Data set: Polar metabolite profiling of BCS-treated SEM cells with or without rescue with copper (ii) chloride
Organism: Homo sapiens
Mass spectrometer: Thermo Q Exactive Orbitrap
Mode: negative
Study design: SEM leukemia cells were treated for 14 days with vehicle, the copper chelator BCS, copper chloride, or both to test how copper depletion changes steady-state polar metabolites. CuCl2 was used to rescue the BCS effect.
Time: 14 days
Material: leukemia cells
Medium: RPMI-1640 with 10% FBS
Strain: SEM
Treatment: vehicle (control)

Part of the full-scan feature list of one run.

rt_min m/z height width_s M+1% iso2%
5.54 391.181 3.3e6 13 - -
5.54 255.981 3.1e6 13 - -
5.56 394.945 5.2e7 20 - -
5.56 398.806 2.7e6 12 - -
5.57 139.989 3.1e7 6 - -
5.57 184.961 3.1e6 16 - -
5.57 228.008 2.8e6 45 - -
5.59 258.985 4.7e8 114 - -
5.59 304.977 9.7e6 101 - -
5.59 139.023 4.2e6 26 - -
5.59 236.969 2.2e6 8 - -
5.61 394.923 1.6e7 38 - -
5.61 306.949 2.9e6 105 - -
5.61 257.937 2.9e6 19 - -
5.62 276.988 4.1e7 96 - -
5.62 151.981 1.2e7 42 - -
5.62 87.884 7.5e6 36 - -
5.62 88.107 3.6e6 28 - -
5.62 202.987 3.5e6 26 - -
5.62 94.996 2.7e6 13 - -
5.64 260.980 4.1e7 19 - -
5.64 140.982 2.4e7 17 - -
5.64 199.983 1.8e7 108 - -
5.64 201.002 7.4e6 38 - -
5.64 262.983 3.8e6 22 - -
5.66 154.985 9.9e6 16 - -
5.66 394.931 9.7e6 41 - -
5.66 174.002 4.6e6 19 - -
5.66 138.991 4.3e6 25 - -
5.66 260.007 3.6e6 9 - -
5.66 170.991 3.4e6 29 - -
5.66 138.968 3.2e6 17 - -
5.68 395.914 3.5e6 64 - -
5.69 790.943 6.5e8 67 35 22
5.69 396.961 2.9e8 107 16 -
5.69 307.989 7.4e7 105 12 11
5.69 139.989 3.0e7 6 - -
5.69 155.993 1.5e7 105 - -
5.69 87.997 1.0e7 22 - -
5.69 87.884 8.9e6 12 - -
5.71 308.981 4.9e7 105 16 -
5.71 395.035 6.6e6 62 - -
5.71 395.968 5.8e8 115 - -
5.71 153.997 3.2e8 112 - -
5.71 110.991 6.7e7 13 - -
5.71 205.987 3.5e7 112 - -
5.71 135.986 9.1e6 122 - -
5.71 98.743 7.2e6 117 - -
5.71 398.799 2.5e6 6 - -
5.73 395.008 1.5e7 54 - -
5.74 794.939 1.6e7 74 - -
5.74 177.979 5.6e6 35 - -
5.74 233.977 3.8e6 6 - -
5.74 124.987 3.1e6 13 - -
5.74 140.990 2.0e6 6 - -
5.76 394.965 3.4e9 115 - -
5.76 306.985 5.6e8 110 - -
5.76 277.995 7.8e6 64 - -
5.76 256.973 5.1e6 6 - -
5.76 139.985 5.0e6 26 - -
5.76 235.977 3.9e6 10 - -
5.76 207.982 3.5e6 25 - -
5.76 171.996 3.0e6 7 - -
5.76 241.974 2.1e6 6 - -
5.79 230.990 3.3e7 110 - -
5.79 258.088 8.8e6 4 - -
5.79 398.958 8.1e6 83 - -
5.79 321.985 6.3e6 20 - -
5.79 234.969 4.5e6 19 - -
5.79 391.181 3.2e6 7 - -
5.79 229.016 2.9e6 6 - -
5.81 139.989 3.3e7 9 - -
5.81 200.018 3.1e7 112 - -
5.81 171.988 1.8e7 106 - -
5.81 198.002 4.8e6 10 - -
5.81 199.991 4.1e6 9 - -
5.81 205.974 3.8e6 7 - -
5.81 154.996 3.7e6 7 - -
5.81 260.004 3.5e6 10 - -
5.81 170.991 3.3e6 7 - -
5.81 164.018 2.8e6 4 - -
5.83 228.013 1.7e7 110 - -
5.83 258.095 6.2e6 12 - -
5.83 255.982 3.2e6 11 - -
5.83 123.986 3.0e6 10 - -
5.83 247.977 2.9e6 5 - -
5.86 110.991 5.2e7 6 - -
5.86 153.992 8.1e6 4 - -
5.86 272.002 3.3e6 6 - -
5.86 246.985 2.2e6 16 - -
5.86 188.984 1.9e6 6 - -
5.90 395.166 2.6e6 7 - -
5.91 89.024 2.2e7 12 - -
5.91 380.986 3.8e6 25 - -
5.91 123.015 2.0e6 35 - -
5.93 181.992 1.5e7 31 8 6
5.93 138.002 1.1e7 28 - -
5.93 75.009 4.8e6 23 - -
6.00 167.005 6.1e6 34 - -
6.05 94.981 3.9e6 19 - -
6.08 137.105 4.8e6 19 - -
6.08 812.924 2.3e6 37 - -
6.10 130.087 6.8e6 20 - -
6.13 110.991 3.7e6 12 - -
6.15 367.007 3.6e6 65 - -
6.44 255.233 2.0e6 132 - -
6.47 351.012 6.7e6 89 16 -
6.49 758.971 1.7e7 47 - -
6.49 760.970 3.4e6 47 29 -
6.54 759.974 5.5e6 49 - -
6.94 726.997 2.4e7 25 32 -
6.96 362.993 9.6e7 35 15 -
6.96 275.013 7.8e7 34 13 4
6.96 245.015 6.0e6 34 - -
6.96 217.020 4.0e6 36 17 6
6.96 269.039 3.4e6 41 17 -
6.99 537.009 1.9e7 13 21 9
7.01 728.995 8.9e6 7 32 28
7.01 119.035 5.3e6 4 - -
7.04 364.991 2.2e8 7 16 8
7.04 128.035 3.4e7 9 5 1
7.04 321.001 6.4e6 7 14 9
7.04 165.996 3.2e6 9 7 -
7.06 173.009 1.0e8 10 7 1
7.06 147.030 2.8e7 9 6 1
7.06 87.009 8.3e6 9 3 -
7.06 111.009 7.0e6 9 7 -
7.06 89.024 5.7e6 10 - -
7.06 146.046 5.5e6 9 5 -
7.06 123.999 4.8e6 9 8 -
7.06 129.019 4.5e6 7 - -
7.06 120.999 4.1e6 9 - -
7.06 172.025 3.6e6 9 - -
7.06 99.009 2.3e6 6 - -
7.08 274.000 1.8e7 7 11 9
7.08 335.062 3.5e6 11 14 -
7.08 241.021 2.4e6 7 13 10
7.09 241.035 1.6e7 7 11 1
7.09 179.035 6.0e6 9 8 -
7.09 230.010 5.3e6 8 14 -
7.09 223.025 4.7e6 7 10 -
7.09 151.040 2.6e6 10 - -
7.09 261.062 2.2e6 9 13 -
7.09 607.034 2.2e6 6 26 -
7.09 229.035 2.0e6 10 - -
7.09 263.041 1.9e6 10 - -
7.11 197.046 1.9e7 9 10 -
7.11 75.009 1.1e7 6 2 -
7.11 161.009 6.6e6 9 5 -
7.11 483.078 4.7e6 6 21 5
7.11 126.905 2.2e6 9 - -
7.14 152.996 2.3e6 7 - -
7.14 233.030 2.3e6 9 10 -
7.16 116.072 2.9e6 9 - -
7.16 122.085 2.7e6 10 - -
7.20 335.017 2.3e7 107 14 9
7.21 593.960 3.1e6 12 24 15
7.25 305.052 5.8e6 11 12 2
7.26 114.056 9.5e6 9 6 -
7.26 123.015 2.3e6 22 - -
7.28 167.005 7.3e6 53 - -
7.31 105.019 2.0e7 4 - -
7.31 242.028 2.9e6 14 15 4
7.33 333.019 8.6e6 13 14 -
7.33 289.029 4.0e6 12 13 4
7.33 94.981 6.7e6 16 - -
7.38 105.019 4.4e7 9 3 1
7.38 219.032 2.5e7 10 6 1
7.38 75.009 8.3e6 13 - -
7.38 233.047 6.3e6 12 - -
7.38 218.035 5.7e6 10 - -
7.43 119.035 5.9e6 16 5 -
7.45 170.994 1.2e7 22 6 1
7.48 127.004 1.5e7 21 6 1
7.53 94.981 7.3e6 48 - -
7.55 180.067 3.3e6 13 11 -
7.58 190.094 4.8e6 13 - -
7.70 75.009 7.7e6 19 - -
7.78 219.176 2.8e6 64 - -
7.88 130.015 2.4e6 25 5 -
7.95 273.062 2.3e6 13 13 -
8.00 335.043 4.9e7 7 12 3
8.00 334.047 1.3e7 7 - -
8.03 96.970 6.1e6 9 - -
8.05 337.059 4.7e7 7 11 3
8.05 336.062 1.1e7 9 - -
8.05 327.057 5.1e6 10 11 -
8.05 328.014 4.1e6 9 10 6
8.08 163.025 1.3e8 16 6 2
8.08 103.004 2.7e7 16 3 1
8.09 329.073 6.8e6 10 11 -
8.10 331.089 4.9e6 10 15 -
8.10 201.052 1.9e6 12 - -
8.12 165.040 5.6e8 12 6 1
8.12 339.074 4.6e7 9 10 3
8.12 308.067 2.2e7 13 - -
8.12 338.078 1.2e7 9 - -
8.12 147.030 2.8e6 16 - -
8.15 75.009 8.3e6 19 - -
8.17 135.030 5.2e8 12 4 1
